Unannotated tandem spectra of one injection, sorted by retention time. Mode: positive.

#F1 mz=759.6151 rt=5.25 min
184.0728 22
701.5611 100
759.6136 22

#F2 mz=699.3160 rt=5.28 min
184.0737 36
421.3337 20
516.4597 13
516.4748 38
601.5145 21
638.4686 14
639.1363 20
639.1603 21
639.1827 30
639.4641 18
640.4399 20
640.4807 100
682.3826 11
697.5247 45

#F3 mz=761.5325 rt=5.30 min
184.0732 19
185.0762 5
702.5661 17
703.5681 100
723.5378 4
731.5355 4

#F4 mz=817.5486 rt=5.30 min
179.1060 2
217.1602 4
219.1741 30
260.1652 3
346.1761 5
564.3519 21
576.2798 3
632.3099 2
632.3408 9
688.3945 10
723.5386 2
744.4281 2
744.4536 5
758.4550 2
759.5810 6
772.5472 3
782.5182 10
817.5420 100

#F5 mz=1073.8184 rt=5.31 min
540.4777 5
664.4717 14
723.5430 100
724.5509 13
1073.8232 54

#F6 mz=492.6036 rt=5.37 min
101.1117 4
102.1269 100
149.0236 5
363.1679 6
391.2914 7
475.2854 5
475.3073 5

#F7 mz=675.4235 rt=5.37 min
184.0734 15
617.1877 1
657.5388 1
675.4274 100

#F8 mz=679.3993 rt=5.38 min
59.0620 27
184.0733 100
185.0763 33
186.0753 14
621.3539 18

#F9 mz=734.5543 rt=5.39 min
184.0728 43
616.1763 100
617.1870 7
631.4100 8
674.2036 7
674.2345 10
676.5453 5
716.5462 5
716.5741 5

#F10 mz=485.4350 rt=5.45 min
59.0622 27
109.1016 3
264.2646 1
301.1441 2
432.2737 3
450.4540 2
467.3353 6
467.3749 8
467.4512 19
468.3672 3
485.4330 100

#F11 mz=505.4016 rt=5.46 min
59.0626 100
79.0569 4
115.0844 5
392.2780 10
447.3872 10
470.3792 29
505.4035 43

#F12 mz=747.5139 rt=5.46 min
184.0728 21
301.1410 5
689.5625 100

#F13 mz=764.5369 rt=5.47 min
184.0726 3
413.2729 3
575.5059 29
579.5372 6
581.4285 2
581.4622 6
705.4471 10
705.5302 2
706.5228 8
711.5293 2
729.5416 2
747.5309 5
764.5275 100

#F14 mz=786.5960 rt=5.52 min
184.0730 12
185.0767 1
219.1758 1
220.1773 1
310.3141 2
601.5183 2
645.4946 5
728.5188 4
728.5838 21
769.5799 3
776.5377 3
786.5972 100

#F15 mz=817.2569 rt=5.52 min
184.0740 9
219.1743 14
490.3003 5
688.3986 7
730.5425 100
759.5669 7
759.5894 5
800.5486 6
817.2642 17

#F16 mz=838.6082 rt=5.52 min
184.0735 11
753.5359 5
780.5588 100
838.6096 39

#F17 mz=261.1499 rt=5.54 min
54.9888 15
98.9740 100
99.9784 82
139.9984 41
141.0039 26
141.0385 13
142.0301 5
158.9983 6
159.0321 21
160.0046 9
160.0341 65
200.0557 13
201.0271 6
201.0551 6
201.0692 6
201.0912 6
201.1122 9
219.0838 13

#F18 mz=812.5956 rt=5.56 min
184.0731 12
754.5430 100
812.5963 37

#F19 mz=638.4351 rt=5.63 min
335.1771 4
453.1327 6
509.1879 21
565.2522 15
621.3130 100
638.4359 18

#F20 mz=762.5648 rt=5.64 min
125.0015 1
184.0733 13
573.4869 1
573.5065 1
579.4936 1
621.4919 13
703.4542 1
703.4871 1
704.5211 3
704.5721 2
760.1298 1
762.5667 100

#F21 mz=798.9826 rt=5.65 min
149.0238 12
184.0717 100
184.0919 8
185.0825 6
219.1779 9
391.2878 68
391.3110 15
613.5076 19
738.5984 17
739.4982 12
745.6213 4
780.5734 4
795.5286 17

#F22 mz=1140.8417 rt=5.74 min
184.0707 2
542.4832 2
666.4932 4
667.4887 5
703.5762 8
725.5624 32
725.6031 8
726.5522 9
726.5898 2
749.0248 2
749.0789 2
757.5547 5
778.5419 6
780.5444 2
794.4973 5
852.6053 4
1110.8035 2
1140.8270 100

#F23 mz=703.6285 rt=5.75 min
86.0972 5
124.9995 11
184.0727 100
184.8558 5
184.9624 8
185.1677 5
685.5670 25
701.3357 11

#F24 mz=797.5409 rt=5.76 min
86.0991 11
184.0722 100
185.0741 14
614.4781 10
619.4635 5
702.2855 5
725.5610 5
738.4203 8
738.4567 27
739.5402 36
739.5983 8
767.5272 22
778.5776 6
780.5433 90
780.5638 12
780.5959 28
780.6218 6
792.5611 19

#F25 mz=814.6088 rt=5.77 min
184.0730 11
756.5597 100
814.6125 29

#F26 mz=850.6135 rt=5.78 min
184.0721 15
792.5641 100
850.6160 16

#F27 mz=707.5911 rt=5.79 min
184.0729 17
185.0763 9
186.0770 11
187.0807 3
689.5844 1
707.5892 100

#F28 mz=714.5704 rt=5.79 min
184.0732 25
520.5004 6
542.4824 4
542.5023 8
573.4876 28
666.4913 26
703.5764 100
704.5727 6

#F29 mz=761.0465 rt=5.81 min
184.0727 21
703.5763 100
761.0424 48

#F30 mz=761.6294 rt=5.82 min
184.0726 22
703.5773 100
761.6208 20

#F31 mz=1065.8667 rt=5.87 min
184.0735 11
666.4801 14
703.5804 100
704.5891 14
725.5597 54
726.5744 6
780.5531 5

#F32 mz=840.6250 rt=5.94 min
184.0726 11
782.5707 100
840.6207 26

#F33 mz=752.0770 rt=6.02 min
184.0758 11
476.3075 8
478.3250 5
568.5084 93
569.5104 62
692.4991 100
693.5054 92
693.5612 6
750.1084 6
750.1471 6

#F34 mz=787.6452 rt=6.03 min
184.0724 29
727.5773 10
728.4782 9
729.5941 100

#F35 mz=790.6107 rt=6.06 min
184.0724 14
732.5572 100

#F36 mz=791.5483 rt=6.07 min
184.0717 15
732.5568 8
733.5593 100
754.5389 6

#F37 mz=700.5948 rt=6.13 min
264.2689 38
282.2794 4
502.4983 13
520.5104 48
538.5204 7
682.5649 100
683.4837 5

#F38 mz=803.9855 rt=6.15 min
184.0730 40
599.4999 6
621.4880 88
745.4783 100
782.5756 28
783.5787 26
784.5621 4

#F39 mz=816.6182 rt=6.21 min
184.0732 12
758.5726 100
816.6199 25

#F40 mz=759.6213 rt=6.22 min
86.0971 5
124.9997 12
184.0727 100
184.8566 7
184.9617 6
185.0750 43
496.3426 4
497.3447 6
757.1575 24

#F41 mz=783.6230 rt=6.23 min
124.9999 7
184.0729 100
185.0757 42
781.0788 13

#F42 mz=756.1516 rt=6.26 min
184.0734 100
185.0729 5

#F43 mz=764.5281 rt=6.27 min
579.5362 53
623.5055 100
764.5305 84

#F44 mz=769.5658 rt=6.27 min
184.0734 27
575.5018 4
579.5359 9
580.5389 100
597.4908 8
721.4745 14
752.5449 9
758.5716 96
759.5801 4

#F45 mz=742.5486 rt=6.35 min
184.0723 5
314.2784 5
599.5067 8
600.5080 13
601.5137 87
742.5386 100

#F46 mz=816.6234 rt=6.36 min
184.0729 15
758.5754 100

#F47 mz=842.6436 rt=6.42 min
184.0731 10
784.5892 100
842.6414 23

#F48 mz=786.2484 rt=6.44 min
124.9995 6
184.0726 100
185.0756 43
186.0773 17
784.0862 7

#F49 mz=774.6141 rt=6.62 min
184.0730 24
185.0752 7
385.2753 100
390.2777 52
508.2839 7
633.5264 32

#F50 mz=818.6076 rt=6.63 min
184.0732 21
760.5891 75
818.6129 100

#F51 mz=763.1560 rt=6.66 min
184.0735 100
185.0763 36
186.0777 20

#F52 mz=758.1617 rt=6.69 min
184.0734 100
185.0764 9

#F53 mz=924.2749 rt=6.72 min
266.9947 3
281.0539 5
297.0912 2
341.0198 4
341.0342 2
355.0731 20
371.1049 22
415.0362 2
429.0940 21
445.1200 15
503.1072 2
519.1342 3
794.6052 3
795.6161 2
836.6443 2
837.6288 8
889.2287 12
924.2789 100

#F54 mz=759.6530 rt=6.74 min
184.0731 100
185.0759 18

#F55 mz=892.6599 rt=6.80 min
184.0743 8
526.3307 11
810.5608 6
832.5818 9
834.6091 100

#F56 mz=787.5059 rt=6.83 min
86.0978 4
124.9999 10
184.0729 100
184.9624 6
185.0753 38
525.3766 6
785.0972 21

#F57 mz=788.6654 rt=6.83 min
125.0004 7
184.0731 100
185.0759 57
186.0779 32
786.0967 14

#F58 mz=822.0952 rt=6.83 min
184.0728 100
185.0750 16
526.3301 10
649.5035 15
650.5227 4
773.5010 8
774.4954 13
788.6115 21
808.5712 6
809.6045 14
810.6160 64
811.6198 64
822.0920 15

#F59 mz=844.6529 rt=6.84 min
184.0734 11
786.6056 100
844.6515 29

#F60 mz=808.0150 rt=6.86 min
146.9808 5
184.0722 53
185.0771 5
603.5360 12
625.5192 53
749.5062 85
786.6058 63
787.6011 100
788.6049 28

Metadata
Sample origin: Homo sapiens
Sample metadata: clinical group: Pre-diabetic; material: plasma; neuropathy: no neuropathy; method: reversed-phase LC-MS QTOF positive mode
Data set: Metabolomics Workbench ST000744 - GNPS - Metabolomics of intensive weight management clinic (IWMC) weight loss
